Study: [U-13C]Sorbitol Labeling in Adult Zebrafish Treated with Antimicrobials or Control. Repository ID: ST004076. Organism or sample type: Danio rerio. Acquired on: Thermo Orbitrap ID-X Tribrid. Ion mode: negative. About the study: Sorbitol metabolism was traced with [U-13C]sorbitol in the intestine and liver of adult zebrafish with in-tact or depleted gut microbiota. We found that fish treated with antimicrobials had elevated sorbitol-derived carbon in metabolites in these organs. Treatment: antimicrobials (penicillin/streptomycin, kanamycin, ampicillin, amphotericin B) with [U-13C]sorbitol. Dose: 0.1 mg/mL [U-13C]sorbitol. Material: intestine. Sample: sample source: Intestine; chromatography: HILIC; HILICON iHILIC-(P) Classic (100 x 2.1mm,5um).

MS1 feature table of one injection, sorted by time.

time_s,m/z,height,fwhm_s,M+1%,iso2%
842,78.959,7.4e4,10,-,-
843,88.040,6.6e3,13,-,-
843,128.036,4.5e3,5,-,-
844,78.959,7.0e4,9,-,-
844,123.902,6.8e4,3,-,-
845,174.952,3.6e4,5,-,-
845,202.079,2.2e4,3,-,-
845,141.014,9.8e3,3,-,-
845,120.038,7.4e3,12,-,-
845,174.946,5.8e3,3,-,-
845,89.025,1.0e5,4,-,-
845,155.002,7.3e4,15,-,-
845,116.935,4.1e3,6,-,-
846,272.926,4.5e3,13,-,-
848,125.900,3.3e4,12,-,-
848,174.952,3.2e4,4,-,-
848,141.014,6.4e3,4,-,-
848,101.025,5.5e3,9,-,-
849,89.025,1.1e5,7,-,-
849,78.959,7.1e3,4,-,-
850,112.988,5.9e3,12,-,-
852,89.025,1.1e5,5,-,-
852,78.959,5.7e4,10,-,-
854,174.959,6.7e4,7,-,-
854,442.017,8.9e3,10,13,-
854,89.025,1.1e5,4,-,-
854,354.044,1.1e4,9,11,7
854,78.959,1.0e4,4,-,-
854,99.007,6.1e3,3,-,-
854,243.011,4.5e3,10,-,-
856,162.982,2.8e4,27,-,-
856,120.038,1.2e4,11,-,-
856,118.993,5.4e3,10,-,-
856,75.009,3.7e3,9,-,-
857,174.968,4.5e3,7,-,-
857,121.031,3.6e3,10,-,-
857,156.942,4.1e3,14,-,-
857,174.946,3.7e3,11,-,-
859,174.952,3.0e4,7,-,-
859,99.007,7.9e3,4,-,-
860,89.025,1.2e5,4,-,-
860,275.019,3.9e3,5,-,-
860,275.017,4.0e3,10,-,-
861,89.025,1.2e5,4,-,-
861,174.948,5.6e3,5,-,-
862,78.959,4.3e4,3,-,-
862,120.038,1.0e4,13,9,-
863,125.900,2.7e4,10,-,-
863,103.041,5.7e3,5,13,-
863,101.025,4.5e3,13,-,-
864,87.009,1.1e4,12,-,-
864,119.036,5.2e3,5,-,-
865,121.032,3.9e3,7,-,-
865,174.952,2.7e4,5,-,-
865,162.982,2.6e4,4,-,-
865,366.984,5.6e3,12,-,-
865,141.014,5.0e3,5,-,-
866,111.009,1.1e5,11,2,-
866,75.009,3.7e3,7,-,-
866,125.900,2.4e4,4,-,-
866,201.027,6.4e3,19,-,-
866,174.991,3.6e3,5,-,-
867,78.959,4.4e4,7,-,-
867,173.009,6.4e3,13,-,-
867,273.010,3.5e3,8,-,-
868,78.959,3.8e4,2,-,-
868,191.024,1.3e4,13,-,-
868,191.027,4.8e3,10,-,-
870,174.953,2.6e4,10,-,-
871,114.937,2.6e4,5,-,-
871,162.982,2.1e4,5,-,-
871,116.935,6.0e3,3,-,-
872,304.061,6.9e3,9,17,-
872,115.040,4.6e3,46,-,-
873,78.959,6.2e4,5,-,-
873,99.007,5.1e3,3,-,-
873,117.020,4.4e3,5,-,-
874,103.041,5.2e3,5,-,-
874,402.995,5.2e3,10,-,-
875,73.029,2.3e4,26,-,-
875,482.962,2.2e4,9,-,-
875,120.038,1.2e4,4,-,-
875,174.965,9.9e3,4,-,-
875,131.082,4.4e3,14,-,-
876,101.025,3.7e3,5,-,-
877,121.031,4.3e3,14,-,-
877,196.939,8.9e4,186,-,-
877,112.052,7.9e3,11,-,-
878,125.900,3.7e4,11,-,-
878,89.025,1.2e5,8,-,-
878,248.975,3.7e3,5,-,-
879,155.002,8.4e4,32,-,-
879,78.959,4.7e4,4,-,-
879,174.952,2.2e4,5,-,-
879,386.034,1.6e4,9,10,10
879,117.019,8.3e3,29,-,-
879,256.949,4.2e3,8,-,-
882,99.007,5.8e3,4,-,-
883,174.960,5.1e4,16,-,-
883,78.959,5.0e4,13,-,-
884,125.900,3.0e4,3,-,-
884,120.038,1.2e4,4,-,-
884,155.002,8.4e4,4,-,-
884,147.030,3.5e3,14,-,-
886,78.959,4.3e4,2,-,-
886,88.041,5.4e3,4,-,-
886,174.952,2.2e4,5,-,-
886,548.867,9.0e3,196,-,-
886,128.036,4.0e3,4,-,-
887,125.900,2.7e4,3,-,-
888,371.538,3.7e3,8,-,-
889,75.009,8.0e3,2,-,-
889,121.031,5.1e3,11,-,-
889,125.900,3.9e4,4,2,-
890,94.981,4.4e4,45,-,-
890,130.087,2.3e4,71,-,-
890,256.949,4.1e3,5,-,-
890,182.989,9.3e4,79,2,-
890,112.052,5.5e3,8,-,-
890,106.041,3.6e3,7,-,-
892,114.936,3.3e4,11,-,-
892,176.935,4.3e3,104,-,-
893,78.959,3.5e4,3,-,-
893,78.959,3.8e4,3,-,-
895,128.035,6.5e3,55,-,-
896,89.025,1.3e5,16,-,-
896,78.959,4.2e4,4,-,-
896,117.020,3.8e3,7,-,-
897,125.900,4.2e4,7,-,-
897,119.037,9.3e3,16,-,-
898,120.038,1.3e4,5,-,-
898,89.025,1.2e5,4,1,-
899,99.007,3.8e3,4,-,-
900,87.009,4.6e3,14,-,-
901,78.959,4.6e4,2,-,-
901,116.934,9.7e3,48,-,-
901,248.975,3.9e3,16,-,-
901,89.025,1.3e5,3,-,-
902,96.970,2.7e4,96,-,-
902,76.970,3.8e3,3,-,-
902,68.996,3.8e4,40,-,-
902,156.991,2.2e4,90,-,-
902,243.011,3.9e3,8,-,-
903,481.977,6.3e3,9,-,-
904,89.024,1.3e5,4,-,-
904,125.900,4.1e4,3,-,-
904,174.952,2.3e4,11,-,-
904,141.014,4.6e3,5,-,-
904,78.959,4.9e4,5,-,-
905,174.959,4.8e4,43,-,-
905,112.051,1.1e4,42,-,-
906,156.950,5.3e3,46,-,-
907,121.031,4.6e3,9,-,-
908,89.024,1.2e5,2,-,-
908,78.959,4.0e4,5,-,-
908,131.082,1.2e4,14,-,-
909,125.900,3.8e4,6,-,-
909,174.959,4.9e4,12,-,-
910,112.999,7.0e3,56,-,-
910,78.959,4.0e4,10,-,-
911,191.020,8.9e4,8,2,-
917,125.900,3.6e4,12,-,-
917,338.989,1.9e4,10,8,-
917,87.009,3.6e3,7,-,-
917,256.949,3.5e3,4,-,-
918,117.020,4.1e3,5,-,-
918,89.025,1.2e5,3,1,-
918,120.038,1.4e4,6,-,-
919,99.007,5.7e3,5,-,-
919,124.041,3.5e3,10,-,-
919,78.959,3.5e4,2,-,-
921,89.025,1.3e5,6,-,-
921,78.959,3.2e4,2,-,-
921,131.994,4.2e3,8,-,-
921,141.014,3.8e3,4,-,-
922,201.027,5.5e3,5,-,-
924,78.959,3.5e4,3,-,-
924,89.025,1.3e5,3,-,-
925,121.031,6.3e3,10,-,-
925,174.965,5.3e3,13,-,-
927,78.959,3.8e4,8,-,-
927,112.999,6.0e3,5,-,-
931,125.900,3.9e4,9,-,-
932,68.996,3.8e4,27,-,-
934,123.902,9.3e4,5,-,-
935,141.020,1.0e4,25,-,-
936,78.959,3.3e4,6,-,-
936,119.037,1.3e4,18,-,-
936,121.031,6.0e3,14,-,-
936,201.027,4.6e3,4,-,-
937,89.025,1.3e5,3,-,-
937,174.951,5.7e3,4,-,-
937,174.952,1.8e4,4,-,-
937,149.944,4.7e3,60,-,-
937,112.999,4.0e3,3,-,-
938,182.989,9.5e4,64,1,-
938,114.936,4.1e4,36,-,-
939,256.961,4.5e3,7,-,-
939,570.849,4.4e3,53,-,-
940,125.900,4.2e4,7,-,-
940,132.868,4.5e3,63,-,-
942,256.902,4.6e3,61,-,-
942,121.031,5.9e3,13,-,-
943,124.041,3.5e3,5,-,-
944,78.959,6.0e4,16,-,-
945,89.025,1.3e5,2,-,-
945,174.952,1.8e4,5,-,-
945,521.983,7.5e3,10,17,-
945,442.017,5.3e3,10,-,-
945,243.011,3.9e3,10,-,-
946,120.038,1.6e4,3,-,-
946,99.007,4.9e3,4,-,-
946,112.052,5.8e3,5,-,-
948,103.040,2.8e4,79,-,-
948,119.037,1.2e4,20,-,-
948,78.958,3.7e3,5,-,-
951,289.010,4.9e3,10,28,-
951,402.995,4.2e3,10,-,-
951,579.027,2.2e4,10,17,5
951,121.031,5.7e3,9,10,-
952,89.025,1.3e5,2,-,-
952,78.959,3.7e4,3,-,-
953,174.952,1.6e4,8,-,-
954,174.966,3.7e3,7,-,-
955,78.959,3.8e4,7,-,-
957,120.038,1.9e4,14,7,-
957,147.030,3.9e3,22,-,-
958,141.020,8.5e3,33,-,-
959,117.020,4.4e3,3,-,-
962,68.996,3.9e4,28,-,-
963,174.952,1.6e4,5,-,-
964,78.959,3.1e4,6,-,-
964,120.038,1.8e4,22,-,-
964,114.936,3.9e4,4,-,-
964,125.900,3.8e4,10,1,-
965,111.020,4.7e3,64,-,-
966,119.037,1.1e4,27,-,-
968,256.948,3.9e3,5,-,-
969,121.031,5.6e3,5,-,-
969,112.999,5.3e3,3,-,-
969,114.933,3.6e3,10,-,-
970,99.007,3.7e3,5,-,-
970,112.937,1.0e5,9,-,-
970,174.952,1.5e4,10,-,-
970,338.989,7.2e3,10,12,-
970,121.031,5.4e3,8,-,-
971,114.936,4.4e4,6,1,-
971,78.959,3.3e4,4,-,-
973,125.900,2.5e4,4,3,-
973,141.020,9.6e3,19,-,-
975,272.926,3.6e3,10,-,-
975,78.959,2.9e4,4,-,-
976,112.999,7.4e3,25,-,-
977,99.007,4.1e3,2,-,-
977,78.959,2.6e4,4,-,-
979,121.031,6.7e3,11,-,-
980,125.900,3.8e4,3,-,-
980,78.959,2.7e4,3,-,-
980,174.952,1.4e4,4,-,-
981,141.019,1.2e4,9,-,-
981,156.950,4.9e3,89,-,-
983,101.061,4.7e3,54,-,-
984,125.900,3.4e4,5,-,-
984,141.020,8.9e3,14,-,-
984,120.038,1.6e4,8,-,-
985,78.959,3.2e4,7,-,-
986,125.900,4.5e4,4,-,-
988,99.007,6.2e3,2,-,-
988,121.031,4.8e3,5,-,-
990,123.902,1.0e5,64,-,-
990,96.970,2.7e4,58,-,-
990,174.952,1.5e4,7,-,-
992,78.959,3.0e4,8,-,-
993,125.900,3.2e4,5,-,-
993,120.038,1.9e4,13,-,-
993,174.952,1.5e4,4,-,-
997,174.952,1.6e4,6,-,-
997,135.045,3.9e3,113,-,-
997,142.022,3.8e3,5,-,-
998,94.981,5.4e4,22,-,-
998,171.102,3.7e3,11,-,-
998,99.008,3.9e3,5,-,-
999,112.052,7.9e3,2,-,-
999,147.030,3.6e3,3,-,-
1000,141.019,1.2e4,7,-,-
1001,141.020,1.1e4,31,-,-
1002,132.868,3.9e3,34,-,-
1003,125.900,3.8e4,7,-,-
1004,120.038,1.6e4,7,-,-
1004,121.031,5.9e3,19,11,-
1008,78.959,3.0e4,2,-,-
1010,78.959,3.0e4,7,-,-
1012,73.030,2.3e4,4,-,-
1013,123.902,9.5e4,7,1,-
1013,78.959,2.9e4,2,-,-
1013,174.952,1.3e4,5,-,-
1013,106.041,5.5e3,5,-,-
1013,174.966,4.5e3,6,-,-
1014,127.898,3.8e3,11,-,-
1015,78.959,2.3e4,2,-,-
1016,125.900,4.2e4,4,-,-
1017,83.025,2.1e4,81,-,-
1019,78.959,3.2e4,15,-,-
1020,174.966,4.6e3,5,-,-
1021,94.981,5.1e4,10,-,-
1021,125.900,4.4e4,5,-,-
1021,117.020,3.6e3,4,-,-
1023,125.900,3.4e4,4,-,-
1024,103.040,1.9e4,4,-,-
1024,174.952,1.5e4,5,-,-
1025,141.020,8.5e3,46,-,-
1026,394.884,9.9e3,150,-,-
1026,121.031,7.0e3,12,-,-
1028,125.900,4.3e4,2,-,-
1028,99.007,3.9e3,3,-,-
1028,121.031,7.5e3,5,-,-
1030,68.996,3.3e4,5,-,-
1031,174.952,1.5e4,7,-,-
1031,78.959,2.2e4,4,-,-
1031,87.009,4.2e3,8,-,-
1033,121.031,6.1e3,6,-,-
1034,174.952,1.3e4,2,-,-
1034,78.959,3.0e4,4,-,-
1034,234.923,3.7e3,36,-,-
1035,155.002,9.3e4,52,-,-
1035,99.007,5.4e3,3,-,-
1036,125.900,4.4e4,7,-,-
1036,129.055,6.8e3,68,-,-
1037,112.999,7.8e3,39,-,-
1037,74.025,3.9e3,5,-,-
1038,78.959,3.0e4,17,-,-
1039,121.031,7.5e3,8,-,-
1043,174.952,1.3e4,11,-,-
1043,99.008,3.7e3,3,-,-
1043,106.041,7.9e3,5,-,-
1046,141.020,8.4e3,18,-,-
1047,121.031,7.2e3,14,8,-
1049,117.020,7.0e3,5,-,-
1050,120.038,1.7e4,3,9,-
1050,174.952,1.4e4,7,-,-
1051,130.087,2.9e4,153,-,-
1052,141.020,9.8e3,12,-,-
1052,416.866,3.7e3,111,-,-
1053,73.029,2.5e4,5,-,-
1053,120.038,1.8e4,4,-,-
1053,196.976,6.4e3,9,-,-
1054,102.056,3.5e3,10,-,-
1055,141.020,9.4e3,6,-,-
1055,99.007,5.3e3,2,-,-
1059,99.007,5.8e3,3,-,-
1059,147.030,3.8e3,24,-,-
1060,123.902,1.1e5,13,1,-
1060,174.952,1.6e4,3,-,-
1060,141.020,7.8e3,13,-,-
1060,106.041,8.7e3,3,-,-
1061,116.072,1.6e4,170,-,-
1061,94.981,4.9e4,4,-,-
1061,114.936,4.8e4,30,-,-
1062,123.902,9.6e4,5,-,-
1063,120.038,1.6e4,3,-,-
1063,174.951,5.1e3,8,-,-
1064,87.003,3.8e3,35,-,-
1065,121.029,5.5e3,22,-,-
1065,278.943,3.6e3,4,-,-
1066,121.031,7.3e3,16,-,-
1067,496.026,3.9e4,11,12,-
1067,68.996,3.1e4,5,-,-
1067,240.051,5.7e3,10,-,-
1067,518.008,5.0e3,12,-,-
1067,115.040,3.6e3,8,-,-
1068,110.024,4.8e3,9,-,-
1069,342.044,1.1e4,11,15,-
1069,322.067,5.5e3,12,16,-
1072,141.020,9.3e3,20,-,-
1074,174.952,1.3e4,3,-,-
1074,120.038,1.8e4,4,-,-
1076,125.900,4.6e4,20,-,-
1077,78.959,2.9e4,7,-,-
1078,130.087,2.7e4,51,-,-
1078,121.031,8.2e3,14,-,-
1079,120.038,2.0e4,6,-,-
1080,78.959,2.5e4,6,-,-
1081,125.900,3.3e4,4,-,-
1081,78.959,2.5e4,3,-,-
1081,118.993,1.4e4,51,-,-
1082,141.020,8.3e3,22,-,-
1083,120.038,2.2e4,6,-,-
1086,125.900,4.1e4,13,-,-
1086,157.124,3.8e3,4,-,-
1087,174.952,1.5e4,10,-,-
1088,416.866,4.0e3,33,-,-
1089,120.038,1.8e4,5,-,-
1090,68.996,4.8e4,51,-,-
1090,78.959,1.7e4,5,-,-
1090,141.020,8.2e3,18,9,-
1090,82.041,5.0e3,31,-,-
1090,111.020,3.7e3,8,-,-
1092,174.952,1.2e4,3,-,-
1092,121.031,7.5e3,11,-,-
1093,151.043,3.8e3,19,-,-
